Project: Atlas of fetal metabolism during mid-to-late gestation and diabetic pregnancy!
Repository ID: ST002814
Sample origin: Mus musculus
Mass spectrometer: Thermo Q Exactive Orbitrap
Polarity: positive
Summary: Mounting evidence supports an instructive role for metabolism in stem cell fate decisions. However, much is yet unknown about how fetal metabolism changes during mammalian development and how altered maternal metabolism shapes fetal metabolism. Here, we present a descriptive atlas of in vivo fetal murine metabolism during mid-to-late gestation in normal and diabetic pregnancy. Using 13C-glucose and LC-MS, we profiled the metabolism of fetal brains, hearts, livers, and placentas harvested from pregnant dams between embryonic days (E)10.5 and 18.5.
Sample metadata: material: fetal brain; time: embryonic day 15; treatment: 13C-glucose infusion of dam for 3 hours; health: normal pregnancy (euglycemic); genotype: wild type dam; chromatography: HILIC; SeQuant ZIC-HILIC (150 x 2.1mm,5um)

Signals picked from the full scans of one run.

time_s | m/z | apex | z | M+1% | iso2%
460 | 273.0737 | 1.1e5 | - | - | -
460 | 266.1222 | 1.1e5 | - | - | -
460 | 309.1278 | 1.1e5 | - | - | -
460 | 349.1159 | 8.7e4 | - | - | -
460 | 76.0211 | 5.5e4 | - | - | -
463 | 179.0477 | 1.1e5 | - | - | -
463 | 227.1127 | 8.6e4 | - | - | -
463 | 523.1446 | 8.0e4 | - | - | -
466 | 148.0113 | 1.7e5 | - | - | -
466 | 361.1811 | 1.5e5 | - | - | -
466 | 104.0772 | 1.4e5 | - | - | -
466 | 513.1366 | 1.2e5 | - | - | -
466 | 104.0572 | 1.1e5 | - | - | -
466 | 104.0850 | 1.1e5 | - | - | -
469 | 184.0026 | 2.0e5 | - | - | -
469 | 105.0676 | 1.4e5 | - | - | -
469 | 148.1086 | 1.2e5 | - | - | -
469 | 471.1381 | 8.2e4 | - | - | -
472 | 198.0518 | 2.0e5 | - | - | -
472 | 148.0537 | 1.8e5 | - | - | -
472 | 156.0413 | 1.7e5 | - | - | -
472 | 287.1352 | 1.7e5 | - | - | -
472 | 104.0782 | 1.6e5 | - | - | -
472 | 367.2186 | 1.6e5 | - | - | -
472 | 104.0557 | 1.3e5 | - | - | -
472 | 148.1069 | 1.3e5 | - | - | -
472 | 104.0637 | 9.1e4 | - | - | -
472 | 149.0441 | 8.9e4 | - | - | -
472 | 103.0583 | 8.2e4 | - | - | -
472 | 105.0621 | 7.5e4 | - | - | -
472 | 150.1159 | 7.2e4 | - | - | -
472 | 148.0352 | 6.6e4 | - | - | -
472 | 85.0480 | 6.4e4 | - | - | -
472 | 89.0703 | 5.9e4 | - | - | -
475 | 84.0447 | 1.6e5 | - | - | -
475 | 578.2241 | 1.1e5 | - | - | -
475 | 71.0726 | 9.0e4 | - | - | -
475 | 119.0894 | 7.5e4 | - | - | -
475 | 175.0900 | 7.4e4 | - | - | -
475 | 249.1073 | 7.3e4 | - | - | -
475 | 317.1534 | 7.2e4 | - | - | -
475 | 331.0680 | 5.8e4 | - | - | -
478 | 339.1409 | 2.0e5 | - | - | -
478 | 367.2085 | 1.8e5 | - | - | -
478 | 104.0751 | 1.7e5 | - | - | -
478 | 86.0959 | 1.4e5 | - | - | -
478 | 149.0425 | 1.0e5 | - | - | -
478 | 191.1633 | 9.2e4 | - | - | -
478 | 91.7835 | 7.9e4 | - | - | -
478 | 128.0702 | 7.6e4 | - | - | -
478 | 98.9815 | 5.8e4 | - | - | -
478 | 150.0749 | 5.5e4 | - | - | -
478 | 433.3289 | 5.3e4 | - | - | -
481 | 185.1048 | 1.6e5 | - | - | -
481 | 148.0128 | 1.5e5 | - | - | -
481 | 185.0089 | 1.4e5 | - | - | -
481 | 104.0615 | 1.4e5 | - | - | -
481 | 297.5866 | 9.6e4 | - | - | -
481 | 230.1391 | 7.1e4 | - | - | -
484 | 582.2083 | 2.2e5 | 1 | 26 | -
484 | 336.1386 | 1.5e5 | - | - | -
484 | 222.0281 | 1.5e5 | - | - | -
484 | 116.0340 | 1.3e5 | - | - | -
484 | 421.1097 | 7.7e4 | - | - | -
484 | 164.0910 | 7.0e4 | - | - | -
484 | 353.1069 | 6.3e4 | - | - | -
487 | 428.1768 | 2.1e5 | - | - | -
487 | 144.0650 | 2.0e5 | - | - | -
487 | 282.2779 | 1.5e5 | - | - | -
487 | 246.0784 | 1.3e5 | - | - | -
487 | 359.1196 | 8.2e4 | - | - | -
487 | 384.1131 | 6.4e4 | - | - | -
487 | 185.0093 | 4.2e4 | - | - | -
490 | 198.0363 | 2.2e5 | - | - | -
490 | 137.0543 | 1.6e5 | - | - | -
490 | 301.1256 | 1.4e5 | - | - | -
490 | 88.0395 | 1.2e5 | - | - | -
490 | 279.1174 | 8.4e4 | - | - | -
490 | 177.0995 | 7.0e4 | - | - | -
490 | 102.1278 | 6.9e4 | - | - | -
490 | 402.1526 | 5.5e4 | - | - | -
490 | 250.0921 | 5.2e4 | - | - | -
490 | 381.0779 | 4.9e4 | - | - | -
490 | 672.1773 | 3.8e4 | - | - | -
493 | 378.0679 | 1.9e5 | - | - | -
493 | 302.0622 | 1.3e5 | - | - | -
493 | 511.0943 | 1.1e5 | - | - | -
493 | 124.0867 | 9.0e4 | - | - | -
493 | 264.0463 | 8.5e4 | - | - | -
493 | 271.1027 | 5.8e4 | - | - | -
493 | 329.1475 | 5.6e4 | - | - | -
493 | 387.1893 | 4.9e4 | - | - | -
493 | 364.0708 | 4.1e4 | - | - | -
493 | 284.0515 | 3.7e4 | - | - | -
496 | 195.0024 | 1.9e5 | - | - | -
496 | 306.0567 | 8.9e4 | - | - | -
496 | 275.0512 | 7.1e4 | - | - | -
496 | 263.0485 | 6.7e4 | - | - | -
496 | 320.0725 | 4.6e4 | - | - | -
496 | 560.0766 | 4.5e4 | - | - | -
496 | 308.0638 | 4.5e4 | - | - | -
496 | 270.0993 | 3.5e4 | - | - | -
496 | 345.1392 | 2.9e4 | - | - | -
500 | 282.1171 | 1.7e5 | - | - | -
500 | 359.0950 | 1.4e5 | - | - | -
500 | 431.0708 | 1.3e5 | - | - | -
500 | 360.1485 | 9.4e4 | - | - | -
500 | 193.0571 | 8.5e4 | - | - | -
500 | 112.0505 | 8.2e4 | - | - | -
500 | 187.0182 | 7.6e4 | - | - | -
500 | 164.0549 | 7.1e4 | - | - | -
500 | 417.0893 | 4.7e4 | - | - | -
500 | 156.0542 | 4.6e4 | - | - | -
500 | 345.0330 | 4.1e4 | - | - | -
500 | 125.0707 | 4.0e4 | - | - | -
500 | 140.0102 | 3.6e4 | - | - | -
500 | 416.0515 | 2.8e4 | - | - | -
503 | 384.0548 | 2.0e5 | 1 | 25 | -
503 | 205.0810 | 1.1e5 | - | - | -
503 | 700.1469 | 7.0e4 | - | - | -
503 | 310.1117 | 6.4e4 | - | - | -
503 | 349.1161 | 6.0e4 | - | - | -
503 | 387.0653 | 5.6e4 | - | - | -
503 | 322.0360 | 3.7e4 | - | - | -
503 | 196.0797 | 3.0e4 | - | - | -
503 | 208.1899 | 2.9e4 | - | - | -
503 | 283.2812 | 2.5e4 | - | - | -
503 | 171.0994 | 1.7e4 | - | - | -
506 | 212.0742 | 1.8e5 | - | - | -
506 | 445.0588 | 1.4e5 | - | - | -
506 | 212.0066 | 1.4e5 | - | - | -
506 | 212.0523 | 1.2e5 | - | - | -
506 | 159.1121 | 1.0e5 | - | - | -
506 | 216.0134 | 9.1e4 | - | - | -
506 | 325.0417 | 8.8e4 | - | - | -
506 | 606.1423 | 5.9e4 | - | - | -
506 | 340.0262 | 5.0e4 | - | - | -
506 | 470.1414 | 4.1e4 | - | - | -
506 | 442.1833 | 3.8e4 | - | - | -
506 | 249.9980 | 3.4e4 | - | - | -
506 | 455.0735 | 3.0e4 | - | - | -
506 | 401.2459 | 2.7e4 | - | - | -
506 | 332.1548 | 2.7e4 | - | - | -
506 | 160.1328 | 2.5e4 | - | - | -
506 | 365.2052 | 2.1e4 | - | - | -
506 | 244.1169 | 1.7e4 | - | - | -
506 | 732.5499 | 1.5e4 | - | - | -
509 | 819.1213 | 2.2e5 | 1 | 37 | -
509 | 290.0190 | 1.9e5 | - | - | -
509 | 519.1246 | 1.2e5 | 1 | 20 | -
509 | 315.1050 | 1.0e5 | - | - | -
509 | 260.0520 | 7.5e4 | - | - | -
509 | 195.0158 | 6.9e4 | - | - | -
509 | 483.0436 | 5.0e4 | - | - | -
509 | 630.0685 | 4.6e4 | - | - | -
509 | 172.0713 | 4.6e4 | - | - | -
509 | 248.0750 | 4.4e4 | - | - | -
509 | 138.0545 | 4.3e4 | - | - | -
509 | 347.1654 | 3.9e4 | - | - | -
509 | 367.1111 | 3.0e4 | - | - | -
509 | 168.0649 | 2.6e4 | - | - | -
509 | 168.0283 | 2.2e4 | - | - | -
509 | 247.0471 | 1.6e4 | - | - | -
512 | 212.0536 | 1.6e5 | - | - | -
512 | 639.0699 | 1.4e5 | - | - | -
512 | 211.9587 | 1.1e5 | - | - | -
512 | 180.0861 | 9.4e4 | - | - | -
512 | 615.1517 | 9.0e4 | 1 | 28 | -
512 | 255.0633 | 6.2e4 | - | - | -
512 | 212.1078 | 5.8e4 | - | - | -
512 | 422.0339 | 5.7e4 | - | - | -
512 | 212.0294 | 5.6e4 | - | - | -
512 | 212.0227 | 4.9e4 | - | - | -
512 | 614.1066 | 4.9e4 | - | - | -
512 | 613.1030 | 4.7e4 | - | - | -
512 | 148.0332 | 4.1e4 | - | - | -
512 | 235.1165 | 3.8e4 | - | - | -
512 | 382.1468 | 3.3e4 | - | - | -
512 | 248.1690 | 2.5e4 | - | - | -
512 | 630.1303 | 2.3e4 | - | - | -
512 | 257.0410 | 2.2e4 | - | - | -
512 | 319.1231 | 1.7e4 | - | - | -
512 | 183.1009 | 1.4e4 | - | - | -
512 | 280.1612 | 1.4e4 | - | - | -
515 | 212.1265 | 1.9e5 | 1 | 9 | -
515 | 146.0265 | 1.6e5 | - | - | -
515 | 212.0574 | 1.3e5 | - | - | -
515 | 375.0424 | 7.8e4 | - | - | -
515 | 156.0968 | 5.7e4 | - | - | -
515 | 422.2224 | 3.9e4 | - | - | -
515 | 491.0304 | 3.9e4 | - | - | -
515 | 413.0269 | 3.5e4 | - | - | -
515 | 100.1121 | 1.6e4 | - | - | -
515 | 272.0864 | 1.4e4 | - | - | -
518 | 241.0478 | 2.1e5 | - | - | -
518 | 142.0432 | 1.6e5 | - | - | -
518 | 569.0532 | 1.5e5 | 1 | 17 | -
518 | 749.1045 | 1.5e5 | 1 | 28 | -
518 | 262.1021 | 1.0e5 | - | - | -
518 | 890.1227 | 6.8e4 | - | - | -
